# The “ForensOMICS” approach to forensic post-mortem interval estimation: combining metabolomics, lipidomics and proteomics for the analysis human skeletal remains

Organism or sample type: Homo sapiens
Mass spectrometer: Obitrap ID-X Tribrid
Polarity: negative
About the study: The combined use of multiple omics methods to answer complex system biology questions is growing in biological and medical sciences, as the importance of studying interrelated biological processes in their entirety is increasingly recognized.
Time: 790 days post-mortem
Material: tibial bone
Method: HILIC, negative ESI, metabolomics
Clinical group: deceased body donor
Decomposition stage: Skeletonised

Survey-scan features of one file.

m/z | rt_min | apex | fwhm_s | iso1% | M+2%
790.475 | 8.45 | 2.3e4 | 26 | - | -
658.485 | 8.46 | 5.6e4 | 5 | 55 | -
643.374 | 8.46 | 5.5e4 | 37 | - | -
757.557 | 8.46 | 4.1e4 | 7 | - | -
605.334 | 8.47 | 5.6e4 | 23 | - | -
709.361 | 8.47 | 5.1e4 | 8 | 61 | 32
421.278 | 8.47 | 3.8e4 | 22 | - | -
858.572 | 8.47 | 3.6e4 | 7 | - | -
723.407 | 8.47 | 3.1e4 | 35 | - | -
400.907 | 8.47 | 2.4e4 | 26 | - | -
789.622 | 8.48 | 4.6e4 | 6 | 70 | -
356.922 | 8.48 | 2.5e4 | 35 | - | -
708.524 | 8.48 | 2.5e4 | 24 | - | -
1102.719 | 8.48 | 2.4e4 | 3 | - | -
758.562 | 8.49 | 2.5e4 | 5 | - | -
1034.732 | 8.50 | 8.7e4 | 5 | 62 | -
661.524 | 8.50 | 5.6e4 | 5 | - | -
484.328 | 8.50 | 5.4e4 | 36 | - | -
786.840 | 8.50 | 4.7e4 | 16 | - | -
444.889 | 8.50 | 3.7e4 | 41 | 95 | -
468.894 | 8.50 | 2.8e4 | 47 | - | -
834.654 | 8.50 | 2.5e4 | 20 | - | -
520.391 | 8.50 | 2.4e4 | 24 | - | -
760.571 | 8.51 | 6.0e4 | 13 | 60 | -
857.556 | 8.51 | 4.9e4 | 5 | - | -
1002.705 | 8.51 | 3.5e4 | 5 | - | -
608.523 | 8.51 | 2.4e4 | 5 | - | -
574.847 | 8.52 | 3.2e4 | 63 | - | -
594.544 | 8.52 | 2.6e4 | 3 | - | -
700.443 | 8.52 | 2.5e4 | 50 | - | -
741.565 | 8.53 | 8.4e4 | 10 | 49 | -
718.853 | 8.53 | 7.2e4 | 35 | - | -
647.461 | 8.53 | 4.0e4 | 6 | - | -
401.923 | 8.53 | 3.0e4 | 15 | - | -
564.818 | 8.53 | 2.6e4 | 33 | - | -
623.518 | 8.54 | 4.6e4 | 6 | 56 | -
790.594 | 8.54 | 3.6e4 | 4 | - | -
577.518 | 8.54 | 3.6e4 | 6 | - | -
930.613 | 8.54 | 3.2e4 | 25 | - | -
692.852 | 8.54 | 2.6e4 | 8 | - | -
594.834 | 8.54 | 2.6e4 | 16 | - | -
731.537 | 8.54 | 2.5e4 | 3 | - | -
583.213 | 8.54 | 2.5e4 | 46 | - | -
676.516 | 8.55 | 5.3e4 | 6 | - | -
1008.715 | 8.55 | 3.8e4 | 6 | 67 | -
1177.083 | 8.55 | 2.6e4 | 3 | - | -
1166.051 | 8.56 | 1.1e5 | 3 | 82 | 58
644.460 | 8.56 | 8.6e4 | 6 | 34 | 102
564.532 | 8.56 | 6.5e4 | 6 | 51 | -
776.605 | 8.56 | 3.8e4 | 5 | 55 | -
662.547 | 8.57 | 6.5e4 | 5 | 47 | -
732.552 | 8.57 | 6.4e4 | 4 | - | -
740.497 | 8.57 | 3.2e4 | 6 | - | -
746.513 | 8.57 | 2.9e4 | 4 | - | -
463.894 | 8.57 | 2.8e4 | 54 | - | -
526.847 | 8.57 | 2.5e4 | 34 | - | -
852.653 | 8.58 | 7.4e4 | 6 | - | -
926.607 | 8.58 | 5.7e4 | 4 | 64 | -
704.545 | 8.58 | 5.7e4 | 11 | - | -
722.522 | 8.58 | 4.9e4 | 6 | 39 | -
668.497 | 8.58 | 3.0e4 | 5 | - | -
718.564 | 8.58 | 2.9e4 | 6 | - | -
662.501 | 8.58 | 2.8e4 | 4 | - | -
677.520 | 8.58 | 2.8e4 | 6 | - | -
689.566 | 8.58 | 2.4e4 | 2 | - | -
543.440 | 8.58 | 7.1e4 | 7 | - | -
654.565 | 8.58 | 5.4e4 | 4 | - | -
767.579 | 8.60 | 5.0e4 | 28 | - | -
755.581 | 8.60 | 4.0e4 | 5 | 49 | -
364.876 | 8.60 | 3.1e4 | 23 | - | -
664.546 | 8.60 | 2.7e4 | 4 | 60 | -
826.638 | 8.61 | 1.0e5 | 5 | 51 | -
857.671 | 8.61 | 7.8e4 | 5 | 53 | -
853.656 | 8.61 | 3.6e4 | 5 | - | -
943.669 | 8.61 | 2.8e4 | 4 | - | -
911.643 | 8.61 | 1.1e5 | 5 | 45 | -
686.592 | 8.61 | 5.0e4 | 4 | - | -
952.682 | 8.61 | 3.5e4 | 5 | - | -
637.322 | 8.61 | 2.4e4 | 6 | - | -
875.682 | 8.62 | 1.1e5 | 6 | 56 | -
811.567 | 8.62 | 9.2e4 | 13 | 60 | -
676.564 | 8.62 | 3.5e4 | 7 | 51 | -
979.630 | 8.62 | 3.4e4 | 5 | - | -
359.261 | 8.62 | 3.2e4 | 4 | - | -
776.548 | 8.62 | 3.0e4 | 13 | - | -
697.407 | 8.62 | 2.8e4 | 3 | - | -
394.890 | 8.62 | 2.5e4 | 58 | - | -
645.616 | 8.63 | 4.7e4 | 5 | 50 | -
879.553 | 8.63 | 3.1e4 | 27 | - | -
544.443 | 8.63 | 2.8e4 | 7 | - | -
361.124 | 8.63 | 2.4e4 | 20 | - | -
652.542 | 8.64 | 1.1e5 | 11 | - | -
750.531 | 8.64 | 1.1e5 | 5 | 58 | -
849.667 | 8.64 | 4.1e4 | 3 | - | -
705.548 | 8.64 | 3.2e4 | 9 | - | -
853.599 | 8.64 | 3.2e4 | 6 | - | -
453.924 | 8.64 | 2.5e4 | 42 | - | -
861.752 | 8.65 | 1.1e5 | 10 | 61 | 20
1178.773 | 8.65 | 5.9e4 | 5 | 61 | -
536.882 | 8.65 | 2.5e4 | 28 | - | -
